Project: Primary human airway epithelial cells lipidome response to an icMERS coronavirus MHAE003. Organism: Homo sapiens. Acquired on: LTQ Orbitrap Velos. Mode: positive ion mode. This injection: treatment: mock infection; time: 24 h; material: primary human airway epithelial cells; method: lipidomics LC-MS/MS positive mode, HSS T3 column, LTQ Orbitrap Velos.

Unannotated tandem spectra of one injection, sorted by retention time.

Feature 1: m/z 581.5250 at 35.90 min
mz,intensity
465.4828,11
493.5629,18
507.3505,16
521.5269,35
523.5695,30
525.3973,84
535.6910,16
536.6255,19
545.3839,12
546.7164,10
549.5225,14
562.6695,27
563.6191,100
564.5970,94

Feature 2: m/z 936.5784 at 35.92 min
mz,intensity
744.9034,32
782.8236,36
824.1083,29
831.6541,49
835.0800,44
849.5593,68
850.8806,27
851.7358,100
873.8757,26
876.7225,34
878.8838,42
892.9395,28
918.7871,87
919.7798,67

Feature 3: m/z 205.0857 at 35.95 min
mz,intensity
84.0459,1
99.0631,2
121.9390,5
135.8583,2
147.1674,20
148.1288,4
149.1792,100
149.8815,4
163.0105,41
163.9476,2
174.9777,2
187.2121,72
188.2101,25

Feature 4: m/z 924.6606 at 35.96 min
mz,intensity
111.0442,2
171.1380,17
227.2007,100
283.2635,18

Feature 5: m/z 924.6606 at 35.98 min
mz,intensity
227.2636,100
283.3290,26
284.2124,2
359.2441,1
443.4295,1
663.8477,2
664.7545,2
837.9012,1
839.8372,2
865.7438,1
906.9689,5
907.8606,14

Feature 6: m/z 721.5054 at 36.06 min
mz,intensity
184.1830,60
597.7535,23
606.8356,17
608.7465,33
609.6631,23
623.8028,18
645.7871,21
661.8368,37
662.8643,17
663.8414,40
685.7964,19
702.7531,47
703.7206,100
704.7935,29

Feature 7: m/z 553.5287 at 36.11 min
mz,intensity
490.6910,8
493.4576,24
495.5577,25
496.4706,13
497.5021,88
498.2078,10
506.7774,8
508.8125,8
517.6990,11
521.6181,9
523.6866,9
534.7537,31
535.6693,100
536.6638,55

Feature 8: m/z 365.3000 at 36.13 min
mz,intensity
97.1332,16
127.1195,13
135.1398,15
137.1651,33
149.1894,13
151.1997,25
153.1574,13
155.1611,16
223.2821,11
249.2802,15
305.3146,26
337.7039,15
348.0862,100

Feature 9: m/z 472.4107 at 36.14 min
mz,intensity
204.2361,7
230.2193,21
248.2241,45
345.3575,7
346.4290,8
386.3873,8
399.3385,8
415.4863,14
416.4467,48
417.3326,11
426.7711,10
427.5052,44
454.5390,100
455.4806,81

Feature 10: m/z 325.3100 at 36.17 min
mz,intensity
69.1021,100
123.1449,2
137.1081,3
165.1847,2
181.2029,3
197.9320,2
213.2537,2
258.2785,4
268.3326,4
279.3379,2
284.0570,1

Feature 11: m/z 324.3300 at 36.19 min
mz,intensity
85.9934,100
109.0435,26
138.1497,12
141.1801,9
153.2018,7
194.0189,7
213.0535,21
227.1522,40
241.0605,8
255.0573,9
267.3022,8
283.2985,61
284.1873,16
289.9397,8

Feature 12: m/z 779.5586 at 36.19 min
mz,intensity
116.1070,43
140.1784,5
184.0734,100
185.0760,9
195.8410,7
216.0660,6
239.8036,5
281.1942,6
293.0185,6
293.8099,5
391.8899,6
419.8258,6
552.3336,6
655.4723,8

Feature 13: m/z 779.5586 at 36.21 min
mz,intensity
576.7483,24
638.8473,24
655.7966,46
664.8030,21
681.7826,30
703.6519,32
719.6787,38
720.6241,41
721.8322,50
743.6730,19
747.8716,27
761.2477,21
761.9066,100
762.7371,53

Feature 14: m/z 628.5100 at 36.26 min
mz,intensity
474.7031,6
487.6931,17
516.6915,21
517.6223,100
528.6113,6
543.6598,48
556.7606,11
557.7662,13
573.7591,8
595.8112,8
596.7117,11
610.6533,19
613.6536,43
614.7508,22

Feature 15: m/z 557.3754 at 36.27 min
mz,intensity
239.0833,9
295.1461,28
333.1252,2
389.1880,20
403.3543,3
444.3462,2
445.2504,100
445.3408,1
445.3716,2
501.3133,38
557.3774,4

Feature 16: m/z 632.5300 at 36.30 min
mz,intensity
364.3756,4
432.4629,10
433.4672,14
434.4370,6
476.5480,15
477.5359,22
478.5708,9
489.5576,5
490.5691,4
518.6079,30
519.5635,100
520.5577,74
545.6113,11
546.6354,11

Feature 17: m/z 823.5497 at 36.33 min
mz,intensity
638.8051,59
682.8131,30
711.7058,34
725.6722,33
736.5831,24
738.5962,22
749.9329,24
763.7113,46
764.7144,42
765.9553,26
780.6190,28
805.8257,100
806.7075,26
814.9928,25

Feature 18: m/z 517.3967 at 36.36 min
mz,intensity
362.4185,7
364.4467,22
365.2838,1
388.4616,3
431.5159,100
432.4677,4
444.5165,3
445.5446,1
461.5277,23
487.5630,41
488.3102,2
499.5959,8
500.5517,1

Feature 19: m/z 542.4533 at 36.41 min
mz,intensity
344.2683,2
385.3079,5
387.2768,3
387.3229,8
413.3392,26
430.3297,4
441.3705,4
456.3938,53
469.4014,8
471.3699,4
486.3897,4
499.4002,29
527.4284,5
542.4544,100

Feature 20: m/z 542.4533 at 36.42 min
mz,intensity
430.5110,8
456.5279,100
457.3416,9
471.6640,4
479.7211,3
486.5311,17
497.5201,2
507.6069,3
512.6589,12
524.6225,17
525.6045,10
526.7531,4
527.7426,3
528.8099,3

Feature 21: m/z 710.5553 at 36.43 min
mz,intensity
141.9759,4
184.0733,10
253.8310,3
265.0216,4
431.2046,4
431.3456,4
455.4301,4
496.2696,17
497.2717,17
517.3992,18
552.3329,18
553.3345,41
609.3950,20
629.5223,100

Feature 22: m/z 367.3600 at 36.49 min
mz,intensity
111.1452,66
137.1811,100
139.1670,27
153.1864,26
157.1676,27
311.3868,34
321.6589,11
332.3092,9

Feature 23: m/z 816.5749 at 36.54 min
mz,intensity
184.0912,11
255.2560,11
344.3490,8
631.0201,11
631.7827,88
675.7458,11
685.6761,7
702.6510,9
704.7936,6
780.8048,8
782.7858,81
798.8091,100
799.8253,18
808.3157,8

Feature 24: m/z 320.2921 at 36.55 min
mz,intensity
111.1366,34
124.0983,26
137.1217,74
165.1401,35
207.2570,73
208.1339,68
222.1899,61
227.2435,20
243.2825,28
245.2863,47
251.1703,25
277.2912,30
285.2856,28
303.3592,100

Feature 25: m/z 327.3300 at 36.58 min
mz,intensity
98.9845,11
102.0915,6
137.0231,6
152.0618,9
153.0699,100
171.0804,10
215.0703,15
228.0931,12
229.1013,55
233.0363,78
257.2672,15
284.2949,33
285.2982,14
309.0677,46

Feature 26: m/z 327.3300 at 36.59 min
mz,intensity
108.9464,21
111.1373,23
133.0892,61
135.1571,15
175.2222,17
177.1455,14
215.1571,31
233.2016,20
251.1434,100
251.9146,20
255.7373,18
258.0953,24
271.3262,46
283.2138,50

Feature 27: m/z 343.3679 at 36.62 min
mz,intensity
149.1029,27
153.1241,19
157.1823,41
175.1618,16
204.1158,18
243.1697,70
244.2685,20
247.1904,17
260.2591,100
297.3406,45
300.2662,25
301.3614,47
323.7433,25
329.2286,22

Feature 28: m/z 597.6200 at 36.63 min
mz,intensity
201.1121,5
215.2428,2
301.0772,15
341.3344,7
383.4027,6
475.5356,10
485.5574,3
487.5021,25
489.5159,39
505.5089,34
539.6276,5
541.4937,14
579.6052,100
580.7272,10

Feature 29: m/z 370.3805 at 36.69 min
mz,intensity
95.1141,7
177.2089,7
195.0827,17
203.2520,8
210.2305,6
243.2348,19
244.3050,22
287.1689,12
295.1846,10
298.9701,7
311.2951,17
312.6990,9
329.2140,54
353.4309,100

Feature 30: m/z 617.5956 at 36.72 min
mz,intensity
199.1994,11
283.3237,23
320.3874,100
545.5614,10
557.6461,16
559.6763,18
561.4479,26
571.7730,10
572.6036,30
581.7637,9
582.6105,8
599.6281,74
600.5630,78
609.3427,8
